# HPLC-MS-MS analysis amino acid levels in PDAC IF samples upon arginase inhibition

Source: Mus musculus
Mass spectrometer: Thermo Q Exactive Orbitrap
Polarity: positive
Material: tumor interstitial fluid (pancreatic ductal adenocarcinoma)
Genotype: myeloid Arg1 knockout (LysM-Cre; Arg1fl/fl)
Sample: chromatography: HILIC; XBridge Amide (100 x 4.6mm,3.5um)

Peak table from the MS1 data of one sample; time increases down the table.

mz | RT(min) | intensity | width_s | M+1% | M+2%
316.119 | 7.96 | 1.0e5 | 6 | - | -
246.022 | 7.98 | 7.7e5 | 14 | - | -
330.009 | 7.98 | 6.5e5 | 9 | - | -
168.043 | 7.98 | 5.1e5 | 11 | - | -
61.029 | 7.98 | 1.8e5 | 118 | - | -
288.992 | 7.98 | 1.3e5 | 16 | - | -
230.044 | 7.98 | 1.0e5 | 7 | - | -
288.983 | 7.98 | 8.3e4 | 13 | - | -
273.018 | 8.01 | 6.2e5 | 14 | - | -
141.065 | 8.01 | 5.6e5 | 11 | - | -
270.010 | 8.01 | 4.5e5 | 10 | - | -
395.023 | 8.01 | 2.7e5 | 10 | - | -
186.054 | 8.01 | 2.4e5 | 11 | - | -
198.087 | 8.01 | 2.4e5 | 10 | - | -
413.995 | 8.01 | 2.3e5 | 6 | - | -
306.048 | 8.01 | 2.1e5 | 11 | - | -
265.016 | 8.01 | 2.1e5 | 10 | - | -
165.126 | 8.01 | 2.1e5 | 13 | - | -
204.995 | 8.01 | 2.0e5 | 14 | - | -
416.003 | 8.01 | 1.7e5 | 14 | - | -
248.111 | 8.01 | 1.3e5 | 7 | - | -
368.115 | 8.01 | 1.3e5 | 7 | - | -
295.128 | 8.01 | 1.1e5 | 13 | - | -
264.032 | 8.01 | 9.4e4 | 11 | - | -
271.008 | 8.01 | 6.7e4 | 8 | - | -
89.107 | 8.01 | 6.0e4 | 13 | - | -
189.030 | 8.03 | 5.0e5 | 17 | - | -
104.069 | 8.03 | 4.2e5 | 19 | - | -
104.119 | 8.03 | 3.4e5 | 21 | - | -
126.683 | 8.03 | 2.8e5 | 11 | - | -
144.045 | 8.03 | 2.0e5 | 14 | - | -
251.047 | 8.03 | 1.9e5 | 10 | - | -
80.963 | 8.03 | 1.8e5 | 7 | - | -
104.091 | 8.03 | 1.4e5 | 27 | - | -
184.075 | 8.03 | 1.1e5 | 14 | - | -
251.110 | 8.03 | 1.0e5 | 7 | - | -
104.129 | 8.03 | 7.8e4 | 19 | - | -
125.365 | 8.05 | 2.8e5 | 16 | - | -
252.034 | 8.05 | 2.6e5 | 11 | - | -
257.116 | 8.05 | 2.2e5 | 13 | - | -
144.048 | 8.05 | 1.5e5 | 11 | - | -
168.048 | 8.05 | 1.2e5 | 16 | - | -
64.969 | 8.05 | 9.0e4 | 11 | - | -
264.133 | 8.08 | 1.3e5 | 14 | - | -
116.065 | 8.10 | 7.5e5 | 10 | - | -
261.144 | 8.10 | 4.2e5 | 10 | - | -
133.061 | 8.10 | 2.9e5 | 10 | - | -
185.059 | 8.10 | 1.9e5 | 14 | - | -
447.346 | 8.10 | 1.7e5 | 11 | - | -
147.117 | 8.10 | 1.1e5 | 23 | - | -
62.758 | 8.10 | 8.9e4 | 8 | - | -
126.011 | 8.12 | 4.1e5 | 11 | - | -
497.127 | 8.12 | 3.0e5 | 7 | - | -
116.026 | 8.12 | 2.4e5 | 16 | - | -
116.083 | 8.12 | 2.2e5 | 11 | - | -
366.099 | 8.12 | 1.8e5 | 7 | - | -
183.043 | 8.12 | 1.3e5 | 7 | - | -
126.071 | 8.15 | 5.6e5 | 17 | - | -
104.143 | 8.15 | 4.6e5 | 6 | - | -
205.097 | 8.15 | 3.1e5 | 28 | - | -
163.111 | 8.15 | 2.3e5 | 10 | - | -
103.613 | 8.15 | 1.4e5 | 23 | - | -
122.092 | 8.15 | 1.0e5 | 7 | - | -
255.100 | 8.15 | 8.7e4 | 6 | - | -
74.072 | 8.15 | 5.7e4 | 12 | - | -
117.068 | 8.17 | 6.9e5 | 13 | - | -
121.087 | 8.17 | 4.9e5 | 14 | - | -
157.097 | 8.17 | 4.6e5 | 13 | - | -
231.133 | 8.17 | 1.4e5 | 9 | - | -
372.071 | 8.17 | 1.4e5 | 9 | - | -
427.067 | 8.17 | 1.2e5 | 6 | - | -
201.112 | 8.17 | 6.8e4 | 16 | - | -
243.183 | 8.20 | 4.0e5 | 11 | - | -
104.603 | 8.20 | 3.0e5 | 9 | - | -
103.614 | 8.20 | 2.7e5 | 9 | - | -
115.490 | 8.20 | 2.6e5 | 6 | - | -
116.655 | 8.20 | 2.2e5 | 7 | - | -
362.120 | 8.20 | 2.1e5 | 7 | - | -
388.081 | 8.20 | 1.8e5 | 9 | - | -
160.034 | 8.20 | 1.3e5 | 6 | - | -
214.038 | 8.20 | 1.2e5 | 9 | - | -
237.147 | 8.20 | 1.0e5 | 9 | - | -
124.059 | 8.20 | 8.4e4 | 20 | - | -
109.076 | 8.20 | 8.3e4 | 21 | - | -
394.094 | 8.20 | 6.9e4 | 6 | - | -
393.285 | 8.20 | 6.1e4 | 13 | - | -
201.933 | 8.22 | 2.5e5 | 12 | - | -
255.065 | 8.22 | 2.1e5 | 9 | - | -
176.008 | 8.22 | 1.5e5 | 6 | - | -
142.086 | 8.22 | 1.4e5 | 10 | - | -
285.013 | 8.22 | 1.4e5 | 9 | - | -
269.040 | 8.22 | 1.3e5 | 6 | - | -
419.064 | 8.22 | 1.0e5 | 6 | - | -
207.098 | 8.22 | 9.5e4 | 7 | - | -
127.050 | 8.22 | 7.1e4 | 10 | - | -
441.046 | 8.22 | 6.9e4 | 7 | - | -
160.116 | 8.22 | 5.7e4 | 16 | - | -
153.066 | 8.22 | 5.2e4 | 16 | - | -
116.056 | 8.25 | 2.5e5 | 12 | - | -
120.080 | 8.25 | 2.0e5 | 34 | - | -
224.125 | 8.25 | 1.9e5 | 10 | - | -
262.081 | 8.25 | 1.2e5 | 9 | - | -
196.096 | 8.25 | 1.1e5 | 9 | - | -
164.074 | 8.25 | 7.7e4 | 10 | - | -
457.019 | 8.25 | 7.7e4 | 7 | - | -
147.047 | 8.25 | 5.7e4 | 6 | - | -
120.069 | 8.25 | 4.9e4 | 17 | - | -
104.095 | 8.27 | 4.1e5 | 10 | - | -
104.145 | 8.27 | 3.8e5 | 17 | - | -
377.091 | 8.27 | 1.8e5 | 10 | - | -
259.092 | 8.27 | 1.0e5 | 9 | - | -
393.065 | 8.27 | 1.0e5 | 7 | - | -
67.042 | 8.27 | 7.7e4 | 87 | - | -
188.070 | 8.27 | 6.4e4 | 17 | - | -
293.063 | 8.27 | 6.3e4 | 10 | - | -
208.162 | 8.27 | 5.5e4 | 13 | - | -
150.112 | 8.27 | 5.1e4 | 13 | - | -
459.183 | 8.29 | 5.4e5 | 9 | - | -
104.119 | 8.29 | 3.9e5 | 9 | - | -
127.032 | 8.29 | 2.9e5 | 13 | - | -
205.068 | 8.29 | 2.2e5 | 10 | - | -
279.038 | 8.29 | 2.0e5 | 14 | - | -
84.081 | 8.29 | 1.6e5 | 31 | - | -
104.078 | 8.29 | 1.6e5 | 9 | - | -
288.148 | 8.29 | 1.1e5 | 10 | - | -
104.084 | 8.29 | 9.9e4 | 24 | - | -
140.108 | 8.29 | 9.8e4 | 23 | - | -
118.081 | 8.29 | 6.7e4 | 9 | - | -
104.087 | 8.29 | 5.8e4 | 11 | - | -
294.049 | 8.29 | 5.3e4 | 6 | - | -
180.102 | 8.29 | 3.9e4 | 9 | - | -
448.105 | 8.29 | 3.8e4 | 6 | - | -
481.165 | 8.32 | 2.7e5 | 9 | - | -
231.093 | 8.32 | 2.5e5 | 11 | - | -
497.139 | 8.32 | 2.5e5 | 9 | - | -
215.139 | 8.32 | 1.7e5 | 23 | - | -
224.061 | 8.32 | 9.6e4 | 9 | - | -
104.123 | 8.32 | 8.9e4 | 14 | - | -
339.059 | 8.32 | 8.0e4 | 13 | - | -
227.113 | 8.32 | 7.6e4 | 9 | - | -
163.053 | 8.32 | 6.8e4 | 9 | - | -
492.161 | 8.32 | 6.6e4 | 7 | - | -
415.048 | 8.32 | 4.8e4 | 9 | - | -
91.113 | 8.32 | 4.0e4 | 14 | - | -
304.175 | 8.32 | 3.6e4 | 10 | - | -
105.066 | 8.32 | 3.4e4 | 11 | - | -
279.047 | 8.34 | 3.2e5 | 11 | - | -
263.073 | 8.34 | 3.0e5 | 10 | - | -
211.105 | 8.34 | 2.1e5 | 9 | - | -
219.026 | 8.34 | 2.0e5 | 10 | - | -
203.052 | 8.34 | 1.7e5 | 11 | - | -
180.090 | 8.34 | 1.3e5 | 9 | - | -
320.064 | 8.34 | 9.8e4 | 13 | - | -
228.026 | 8.34 | 9.2e4 | 7 | - | -
199.180 | 8.34 | 8.6e4 | 22 | - | -
122.027 | 8.34 | 6.1e4 | 10 | - | -
104.131 | 8.34 | 6.0e4 | 9 | - | -
199.999 | 8.34 | 4.8e4 | 14 | - | -
126.091 | 8.34 | 3.9e4 | 10 | - | -
133.099 | 8.34 | 3.7e4 | 7 | - | -
189.123 | 8.36 | 7.9e5 | 10 | 8 | -
75.076 | 8.36 | 7.3e5 | 8 | - | -
110.027 | 8.36 | 4.9e5 | 7 | - | -
227.079 | 8.36 | 3.5e5 | 10 | - | -
104.120 | 8.36 | 3.0e5 | 14 | - | -
198.097 | 8.36 | 2.4e5 | 13 | - | -
247.129 | 8.36 | 2.3e5 | 10 | - | -
141.048 | 8.36 | 1.8e5 | 14 | - | -
247.139 | 8.36 | 1.5e5 | 9 | - | -
289.144 | 8.36 | 1.3e5 | 9 | - | -
143.081 | 8.36 | 9.5e4 | 14 | - | -
252.144 | 8.36 | 8.2e4 | 13 | - | -
127.086 | 8.36 | 6.9e4 | 16 | - | -
290.033 | 8.36 | 4.4e4 | 9 | - | -
282.119 | 8.39 | 8.0e5 | 10 | 15 | -
160.097 | 8.39 | 5.7e5 | 10 | 7 | -
161.092 | 8.39 | 3.8e5 | 9 | - | -
203.139 | 8.39 | 1.8e5 | 10 | - | -
176.128 | 8.39 | 1.8e5 | 13 | - | -
180.086 | 8.39 | 1.5e5 | 17 | - | -
469.096 | 8.39 | 1.4e5 | 9 | - | -
320.090 | 8.39 | 1.3e5 | 9 | - | -
288.074 | 8.39 | 9.8e4 | 10 | - | -
157.061 | 8.39 | 7.6e4 | 14 | - | -
143.118 | 8.39 | 6.6e4 | 16 | - | -
89.107 | 8.39 | 6.5e4 | 10 | - | -
200.164 | 8.39 | 5.0e4 | 14 | - | -
311.123 | 8.39 | 4.9e4 | 7 | - | -
84.057 | 8.39 | 4.5e4 | 17 | - | -
420.196 | 8.39 | 4.1e4 | 10 | - | -
152.038 | 8.39 | 4.1e4 | 7 | - | -
245.106 | 8.39 | 3.8e4 | 6 | - | -
82.945 | 8.39 | 3.4e4 | 10 | - | -
158.165 | 8.41 | 7.6e5 | 16 | 5 | -
197.089 | 8.41 | 3.8e5 | 7 | - | -
332.094 | 8.41 | 3.5e5 | 8 | - | -
348.068 | 8.41 | 3.1e5 | 8 | 15 | -
292.102 | 8.41 | 2.4e5 | 8 | - | -
431.140 | 8.41 | 1.9e5 | 13 | - | -
106.086 | 8.41 | 1.7e5 | 11 | - | -
